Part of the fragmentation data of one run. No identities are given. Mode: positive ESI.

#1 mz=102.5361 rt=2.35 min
1) 79.0155 [0.91]
2) 88.0208 [0.85]
3) 89.8996 [0.62]
4) 97.0278 [1.00]
5) 98.1324 [0.67]

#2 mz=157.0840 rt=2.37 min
1) 141.0958 [0.37]
2) 157.0837 [1.00]

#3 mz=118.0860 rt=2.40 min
1) 118.0855 [1.00]

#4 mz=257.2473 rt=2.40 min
1) 91.0455 [0.94]
2) 111.1179 [0.61]
3) 126.0301 [0.99]
4) 134.9282 [0.35]
5) 182.1393 [1.00]
6) 216.9477 [0.38]
7) 239.1877 [0.16]
8) 241.0113 [0.55]

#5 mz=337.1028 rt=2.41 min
1) 173.1575 [0.28]
2) 201.0939 [0.15]
3) 238.1495 [0.21]
4) 242.0214 [0.12]
5) 272.8879 [0.21]
6) 277.0911 [0.27]
7) 284.1409 [0.20]
8) 295.1566 [0.17]
9) 314.1414 [0.13]
10) 318.3164 [0.13]
11) 319.2677 [0.06]
12) 320.2844 [0.22]
13) 332.1508 [0.15]
14) 335.1902 [0.23]
15) 337.1020 [1.00]

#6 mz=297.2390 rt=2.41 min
1) 166.1177 [0.35]
2) 182.9074 [0.29]
3) 196.9460 [0.28]
4) 199.9341 [0.27]
5) 214.9144 [0.22]
6) 231.0429 [0.25]
7) 244.0452 [0.31]
8) 245.8809 [0.15]
9) 257.2503 [0.27]
10) 259.7914 [0.20]
11) 266.0351 [0.35]
12) 273.1967 [0.42]
13) 279.2230 [0.35]
14) 297.2425 [1.00]

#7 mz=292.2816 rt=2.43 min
1) 107.0710 [0.51]
2) 161.0627 [0.60]
3) 179.0684 [0.45]
4) 182.0266 [0.11]
5) 224.0469 [0.17]
6) 229.0829 [0.34]
7) 242.9284 [0.24]
8) 275.2595 [1.00]
9) 275.2938 [0.43]
10) 276.7966 [0.24]

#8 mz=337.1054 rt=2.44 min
1) 86.1010 [0.32]
2) 95.0861 [0.31]
3) 236.0373 [0.36]
4) 241.0389 [0.37]
5) 243.0431 [0.41]
6) 277.0911 [0.16]
7) 279.0835 [0.38]
8) 281.1330 [0.14]
9) 293.8704 [0.34]
10) 303.3065 [0.21]
11) 314.1660 [0.62]
12) 316.9311 [0.27]
13) 318.2100 [0.32]
14) 319.2854 [0.39]
15) 321.0177 [0.29]
16) 332.1581 [0.34]
17) 333.2314 [0.15]
18) 337.1062 [1.00]

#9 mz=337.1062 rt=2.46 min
1) 107.0731 [0.63]
2) 125.9809 [0.69]
3) 132.9862 [0.58]
4) 179.0057 [0.56]
5) 243.0369 [0.71]
6) 251.3034 [0.08]
7) 279.0703 [0.67]
8) 309.1301 [0.48]
9) 310.8697 [1.00]
10) 314.1443 [0.53]
11) 335.2813 [0.64]

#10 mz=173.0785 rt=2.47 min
1) 127.9926 [0.15]
2) 132.9633 [0.19]
3) 156.0219 [0.25]
4) 167.9522 [0.16]
5) 173.0790 [1.00]

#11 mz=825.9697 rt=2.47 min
1) 83.0171 [0.30]
2) 157.0815 [0.22]
3) 245.8965 [0.29]
4) 245.9402 [0.23]
5) 263.9031 [0.28]
6) 333.9503 [0.28]
7) 335.9186 [0.23]
8) 337.8964 [0.25]
9) 428.1666 [0.23]
10) 431.8975 [0.25]
11) 533.9602 [0.22]
12) 564.0103 [0.31]
13) 581.9186 [0.25]
14) 614.0516 [0.24]
15) 635.4370 [0.42]
16) 749.9170 [0.38]
17) 766.4480 [0.29]
18) 825.9593 [1.00]

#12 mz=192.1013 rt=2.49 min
1) 96.0871 [0.50]
2) 102.9016 [0.40]
3) 116.9662 [0.47]
4) 128.9931 [0.60]
5) 148.0341 [0.53]
6) 153.1054 [0.45]
7) 167.9753 [0.57]
8) 171.0320 [0.55]
9) 174.9935 [0.48]
10) 192.1032 [1.00]

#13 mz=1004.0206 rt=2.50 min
1) 157.0889 [0.39]
2) 364.9623 [0.29]
3) 541.6683 [0.45]
4) 655.4108 [0.18]
5) 750.6682 [0.19]
6) 789.9999 [0.36]
7) 796.7586 [0.42]
8) 807.4391 [0.23]
9) 821.0762 [0.43]
10) 898.2409 [0.23]
11) 919.0707 [0.32]
12) 922.0322 [0.25]
13) 936.9661 [0.32]
14) 939.2921 [0.20]
15) 943.5435 [0.30]
16) 943.9773 [1.00]
17) 944.0871 [0.25]
18) 944.9720 [0.50]

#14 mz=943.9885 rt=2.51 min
1) 227.1582 [0.10]
2) 229.8297 [0.07]
3) 416.8922 [0.08]
4) 460.1578 [0.14]
5) 478.0125 [0.07]
6) 490.5504 [0.14]
7) 517.1526 [0.05]
8) 539.0526 [0.06]
9) 616.8475 [0.12]
10) 624.7975 [0.13]
11) 685.3970 [0.09]
12) 741.3289 [0.16]
13) 793.0648 [0.09]
14) 799.9434 [0.09]
15) 835.1836 [0.07]
16) 850.8139 [0.13]
17) 928.8114 [0.07]
18) 943.9977 [1.00]

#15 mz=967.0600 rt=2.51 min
1) 278.2471 [0.50]
2) 438.9367 [0.21]
3) 446.0415 [0.71]
4) 596.1099 [0.33]
5) 604.7515 [0.39]
6) 623.1935 [0.24]
7) 629.1830 [0.45]
8) 669.9032 [0.33]
9) 679.0156 [0.39]
10) 694.9230 [0.35]
11) 709.8330 [0.26]
12) 789.9775 [0.39]
13) 904.6213 [0.25]
14) 907.3439 [0.26]
15) 922.0176 [1.00]
16) 923.0248 [0.34]
17) 924.0010 [0.25]
18) 963.2779 [0.27]

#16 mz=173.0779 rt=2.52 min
1) 84.9592 [0.32]
2) 150.0157 [0.39]
3) 155.0722 [0.43]
4) 173.0756 [1.00]

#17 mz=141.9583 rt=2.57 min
1) 84.9666 [1.00]
2) 101.0007 [0.77]
3) 111.0424 [0.63]
4) 112.0481 [0.96]
5) 118.9743 [0.31]
6) 140.0374 [0.81]

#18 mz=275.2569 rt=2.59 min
1) 107.0731 [1.00]
2) 151.0999 [0.22]
3) 169.2170 [0.25]
4) 188.0078 [0.20]
5) 198.9880 [0.39]
6) 199.0973 [0.10]
7) 221.1137 [0.29]
8) 230.0378 [0.30]
9) 237.0556 [0.34]
10) 255.0137 [0.25]
11) 257.2503 [0.34]
12) 260.8564 [0.13]
13) 275.2543 [0.37]

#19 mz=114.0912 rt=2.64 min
1) 95.0455 [0.47]
2) 114.0924 [1.00]

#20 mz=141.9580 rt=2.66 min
1) 91.0284 [0.99]
2) 118.0307 [1.00]

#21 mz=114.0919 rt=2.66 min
1) 113.0753 [0.39]
2) 114.0911 [1.00]
3) 114.2941 [0.22]

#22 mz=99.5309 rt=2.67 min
1) 80.9918 [0.60]
2) 88.0245 [1.00]

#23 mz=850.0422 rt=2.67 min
1) 227.9320 [0.25]
2) 248.9153 [0.19]
3) 319.9536 [0.23]
4) 324.9262 [0.23]
5) 331.2095 [0.28]
6) 372.0644 [0.21]
7) 438.7536 [0.20]
8) 466.1133 [0.23]
9) 534.1163 [0.28]
10) 542.4553 [0.24]
11) 543.9565 [0.34]
12) 583.9679 [0.33]
13) 675.9769 [0.23]
14) 808.0025 [1.00]
15) 808.9991 [0.28]
16) 809.9890 [0.33]
17) 850.0307 [0.37]
18) 850.0532 [0.26]

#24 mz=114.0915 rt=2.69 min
1) 91.0550 [0.34]
2) 114.0908 [1.00]

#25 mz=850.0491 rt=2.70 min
1) 161.1792 [0.22]
2) 175.9865 [0.23]
3) 227.9291 [0.34]
4) 267.1583 [0.21]
5) 297.9263 [0.20]
6) 331.0722 [0.22]
7) 420.9819 [0.23]
8) 641.8829 [0.29]
9) 652.8895 [0.31]
10) 655.9788 [0.25]
11) 676.0052 [0.21]
12) 691.0302 [0.22]
13) 808.0038 [1.00]
14) 808.4455 [0.23]
15) 809.0067 [0.42]
16) 811.0216 [0.24]
17) 847.9178 [0.21]
18) 850.0458 [0.41]

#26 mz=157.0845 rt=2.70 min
1) 139.9598 [0.22]
2) 157.0866 [1.00]

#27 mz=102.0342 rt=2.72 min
1) 79.0128 [0.06]
2) 88.0228 [1.00]
3) 97.0274 [0.35]

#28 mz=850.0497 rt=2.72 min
1) 175.9891 [0.19]
2) 245.0058 [0.22]
3) 330.9709 [0.20]
4) 336.9434 [0.16]
5) 341.9723 [0.20]
6) 360.9291 [0.22]
7) 397.4069 [0.19]
8) 429.9456 [0.22]
9) 431.9471 [0.17]
10) 451.9534 [0.28]
11) 563.9632 [0.17]
12) 655.9611 [0.22]
13) 693.9791 [0.27]
14) 806.0393 [0.20]
15) 807.9924 [1.00]
16) 808.1741 [0.20]
17) 813.2005 [0.19]
18) 850.0455 [0.55]

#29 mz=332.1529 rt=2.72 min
1) 127.1103 [0.25]
2) 149.0596 [1.00]
3) 150.0656 [0.29]
4) 183.0150 [0.28]
5) 250.9380 [0.33]
6) 261.0555 [0.21]
7) 272.0185 [0.22]
8) 279.2497 [0.27]
9) 286.1754 [0.19]
10) 288.9837 [0.32]
11) 291.1573 [0.32]
12) 297.1993 [0.19]
13) 303.0575 [0.23]
14) 313.2507 [0.15]

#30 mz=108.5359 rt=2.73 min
1) 87.0021 [1.00]
2) 89.9600 [0.43]
3) 90.9962 [0.88]
4) 96.0073 [0.78]

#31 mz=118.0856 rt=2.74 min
1) 117.9379 [0.43]
2) 117.9617 [0.28]
3) 117.9941 [0.28]
4) 118.0869 [1.00]

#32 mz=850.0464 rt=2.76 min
1) 263.0926 [0.27]
2) 318.9161 [0.34]
3) 324.9477 [0.27]
4) 325.7581 [0.27]
5) 332.9991 [0.35]
6) 340.9252 [0.33]
7) 391.9408 [0.27]
8) 454.9531 [0.27]
9) 543.9551 [0.29]
10) 593.9183 [0.27]
11) 655.9456 [0.27]
12) 675.9804 [0.35]
13) 694.0065 [0.35]
14) 807.9944 [1.00]
15) 809.0073 [0.43]
16) 809.6835 [0.42]
17) 810.0229 [0.36]
18) 850.0497 [0.53]

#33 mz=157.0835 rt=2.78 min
1) 115.0200 [0.44]
2) 134.9327 [0.23]
3) 138.9808 [0.36]
4) 141.0862 [0.29]
5) 157.0806 [1.00]

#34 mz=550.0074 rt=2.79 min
1) 96.0130 [0.81]
2) 266.1970 [0.55]
3) 317.9332 [0.57]
4) 335.0335 [0.67]
5) 345.0927 [0.55]
6) 352.1227 [0.63]
7) 382.8784 [0.22]
8) 409.0226 [0.72]
9) 453.9398 [0.70]
10) 474.9703 [0.45]
11) 477.2433 [0.60]
12) 489.8240 [0.55]
13) 509.8680 [0.54]
14) 526.9788 [0.85]
15) 527.5067 [0.69]
16) 531.9999 [1.00]
17) 539.0201 [0.96]
18) 548.4441 [0.27]

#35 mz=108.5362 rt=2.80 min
1) 87.0016 [0.22]
2) 93.2822 [0.06]
3) 97.5129 [0.19]
4) 98.5120 [1.00]
5) 98.6055 [0.04]

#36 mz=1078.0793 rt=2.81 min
1) 153.8146 [0.14]
2) 154.0958 [0.10]
3) 157.0836 [1.00]
4) 158.0869 [0.18]
5) 159.0609 [0.11]
6) 227.1671 [0.09]
7) 297.8607 [0.11]
8) 337.0999 [0.10]
9) 431.7442 [0.08]
10) 477.1781 [0.08]
11) 601.0366 [0.09]
12) 675.2597 [0.07]
13) 855.9997 [0.10]
14) 877.1136 [0.09]
15) 950.7073 [0.12]
16) 969.7855 [0.18]
17) 1073.9271 [0.10]
18) 1076.0520 [0.09]

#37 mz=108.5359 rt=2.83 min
1) 77.9982 [0.43]
2) 87.0056 [0.57]
3) 89.5070 [0.46]
4) 95.5112 [0.47]
5) 98.5119 [1.00]

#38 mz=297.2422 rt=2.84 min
1) 89.0609 [0.44]
2) 133.0802 [0.25]
3) 162.1042 [0.30]
4) 163.0344 [0.36]
5) 223.0067 [0.49]
6) 233.0689 [0.34]
7) 239.2368 [0.33]
8) 246.0649 [0.30]
9) 248.8262 [0.21]
10) 257.2407 [0.31]
11) 273.8609 [0.19]
12) 275.1586 [0.28]
13) 297.2403 [1.00]

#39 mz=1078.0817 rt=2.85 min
1) 157.0829 [1.00]
2) 487.9915 [0.12]
3) 523.2740 [0.14]
4) 527.1375 [0.17]
5) 586.0187 [0.17]
6) 644.0049 [0.12]
7) 730.7368 [0.15]
8) 733.9970 [0.17]
9) 755.8408 [0.12]
10) 792.4608 [0.21]
11) 806.2592 [0.17]
12) 841.2389 [0.17]
13) 872.0173 [0.16]
14) 917.3723 [0.12]
15) 922.0266 [0.20]
16) 927.4431 [0.12]
17) 943.9836 [0.12]
18) 945.0773 [0.14]

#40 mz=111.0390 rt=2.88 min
1) 87.0036 [0.74]
2) 88.0246 [0.70]
3) 93.0770 [0.55]
4) 99.0119 [1.00]

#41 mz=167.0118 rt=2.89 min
1) 93.0348 [0.37]
2) 102.9965 [0.42]
3) 110.0684 [0.37]
4) 138.0426 [0.38]
5) 139.0371 [0.34]
6) 142.9651 [0.14]
7) 147.9979 [0.28]
8) 151.0169 [0.41]
9) 151.0927 [1.00]

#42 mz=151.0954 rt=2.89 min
1) 80.0109 [0.62]
2) 95.0474 [0.27]
3) 100.0679 [0.12]
4) 109.0571 [0.47]
5) 117.0867 [0.62]
6) 125.0344 [0.48]
7) 128.0422 [0.57]
8) 132.0046 [0.41]
9) 135.1022 [1.00]
10) 136.9214 [0.17]
11) 136.9470 [0.15]
12) 136.9819 [0.15]
13) 137.0448 [0.51]
14) 139.0459 [0.75]
15) 148.8820 [0.16]

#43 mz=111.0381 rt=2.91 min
1) 88.0190 [0.81]
2) 91.0247 [0.35]
3) 96.0094 [0.75]
4) 99.0149 [1.00]

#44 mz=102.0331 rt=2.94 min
1) 79.0181 [0.62]
2) 87.9947 [0.05]
3) 88.0223 [1.00]
4) 91.0255 [0.29]
5) 97.0275 [0.28]

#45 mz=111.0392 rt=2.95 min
1) 87.0017 [0.49]
2) 88.0203 [0.49]
3) 91.0266 [0.35]
4) 97.0306 [0.27]
5) 98.0084 [0.47]
6) 99.0127 [1.00]
7) 99.9546 [0.10]
8) 105.9734 [0.24]
9) 108.0195 [0.07]
10) 111.0397 [0.51]

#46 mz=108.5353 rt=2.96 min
1) 87.0036 [0.97]
2) 96.0092 [0.92]
3) 98.0123 [1.00]
4) 98.0281 [0.23]
5) 98.9356 [0.35]
6) 105.0158 [0.90]

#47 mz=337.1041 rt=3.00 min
1) 103.0731 [0.38]
2) 172.1649 [0.14]
3) 216.1257 [0.23]
4) 217.1498 [0.26]
5) 234.9118 [0.25]
6) 261.1326 [0.30]
7) 290.9572 [0.23]
8) 319.2783 [0.30]
9) 331.2205 [0.26]
10) 335.2341 [0.26]
11) 337.1063 [1.00]

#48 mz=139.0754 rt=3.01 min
1) 80.9507 [0.88]
2) 84.9593 [0.82]
3) 95.0494 [0.84]
4) 98.0064 [0.43]
5) 98.9534 [0.86]
6) 115.9665 [0.95]
7) 116.9662 [0.98]
8) 121.0681 [0.89]
9) 132.9816 [0.88]
10) 139.0771 [1.00]

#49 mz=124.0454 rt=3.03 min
1) 79.0526 [0.74]
2) 88.0208 [0.44]
3) 100.0291 [0.38]
4) 105.0299 [0.28]
5) 107.1204 [0.10]
6) 124.0449 [1.00]

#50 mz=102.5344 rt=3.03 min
1) 79.0169 [0.88]
2) 88.0248 [0.98]
3) 89.9901 [0.09]
4) 97.0287 [1.00]
5) 101.0287 [0.11]

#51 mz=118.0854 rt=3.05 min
1) 109.8286 [0.08]
2) 118.0869 [1.00]

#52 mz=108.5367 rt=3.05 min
1) 77.9964 [0.59]
2) 86.0032 [0.98]
3) 90.0278 [0.45]
4) 95.0125 [0.94]
5) 96.0092 [1.00]
6) 98.0188 [1.00]

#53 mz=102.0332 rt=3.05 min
1) 79.0145 [0.52]
2) 88.0234 [0.55]
3) 97.0284 [1.00]

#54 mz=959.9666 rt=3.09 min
1) 109.0238 [0.48]
2) 311.1361 [0.35]
3) 364.0933 [0.31]
4) 493.1741 [0.34]
5) 497.2263 [0.35]
6) 518.0620 [0.32]
7) 559.1391 [0.33]
8) 568.0068 [0.28]
9) 616.8578 [0.27]
10) 663.8971 [0.34]
11) 713.9495 [0.33]
12) 741.0696 [0.39]
13) 786.9971 [0.35]
14) 834.5580 [0.34]
15) 867.7430 [0.27]
16) 940.9749 [0.39]
17) 958.0013 [0.47]
18) 959.9661 [1.00]

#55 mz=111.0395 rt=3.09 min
1) 79.0209 [0.78]
2) 88.0208 [0.66]
3) 97.0296 [1.00]
4) 98.9059 [0.35]
5) 99.0127 [0.89]

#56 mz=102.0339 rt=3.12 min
1) 88.0224 [1.00]
2) 88.0619 [0.14]
3) 97.0463 [0.08]
4) 99.9307 [0.07]
5) 100.0281 [0.41]

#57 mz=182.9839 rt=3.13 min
1) 95.0881 [0.32]
2) 97.9670 [0.30]
3) 113.9619 [0.51]
4) 125.0411 [0.14]
5) 136.9493 [0.30]
6) 140.0751 [0.32]
7) 141.9661 [0.48]
8) 142.9554 [0.34]
9) 148.9790 [0.35]
10) 151.0657 [0.33]
11) 152.0349 [0.46]
12) 156.1411 [0.34]
13) 158.9783 [0.29]
14) 159.9711 [1.00]
15) 177.9752 [0.29]

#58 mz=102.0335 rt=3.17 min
1) 79.0181 [1.00]
2) 88.0227 [0.86]
3) 88.0693 [0.15]
4) 97.0268 [0.96]

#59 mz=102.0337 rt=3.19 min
1) 79.0163 [0.26]
2) 84.9574 [0.25]
3) 88.0237 [1.00]
4) 88.0843 [0.07]
5) 89.0834 [0.11]
6) 97.0268 [0.25]

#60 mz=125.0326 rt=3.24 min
1) 123.9661 [0.36]
2) 124.0841 [0.63]
3) 125.0318 [1.00]
4) 125.0812 [0.21]

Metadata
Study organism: Homo sapiens
Instrument: maXis
Sample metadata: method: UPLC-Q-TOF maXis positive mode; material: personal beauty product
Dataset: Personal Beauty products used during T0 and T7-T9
